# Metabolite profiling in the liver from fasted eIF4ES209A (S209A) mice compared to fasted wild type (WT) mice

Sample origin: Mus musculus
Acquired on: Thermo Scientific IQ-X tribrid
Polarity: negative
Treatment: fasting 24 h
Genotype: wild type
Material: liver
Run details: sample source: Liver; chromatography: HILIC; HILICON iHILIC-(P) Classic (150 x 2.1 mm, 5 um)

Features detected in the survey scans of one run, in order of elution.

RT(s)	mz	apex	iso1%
457	86.766	1.3e4	-
459	109.041	1.8e5	6
459	671.157	1.5e5	25
459	117.019	1.4e5	-
459	113.025	1.1e5	-
459	146.059	1.1e5	-
459	125.036	1.0e5	-
459	218.067	6.6e4	-
459	101.072	6.2e4	-
459	84.045	4.6e4	-
459	82.030	3.9e4	-
459	164.072	2.7e4	-
459	189.077	2.7e4	-
459	86.025	2.6e4	-
459	152.002	2.6e4	-
459	130.042	2.1e4	-
459	492.125	1.9e4	-
459	468.129	1.8e4	-
459	241.012	1.7e4	-
459	256.083	1.7e4	-
459	275.089	1.6e4	-
459	227.067	1.5e4	-
460	74.025	2.2e5	-
460	200.056	1.9e5	10
460	129.541	1.5e5	-
460	135.541	1.4e5	-
460	76.519	1.3e5	-
460	76.520	1.0e5	-
460	153.533	1.0e5	-
460	72.571	1.0e5	-
460	143.046	9.1e4	-
460	179.046	8.6e4	-
460	113.036	8.5e4	-
460	177.034	7.8e4	-
460	153.067	6.4e4	-
460	72.572	6.2e4	-
460	960.223	6.0e4	-
460	254.078	5.9e4	-
460	187.109	4.4e4	-
460	167.044	4.1e4	-
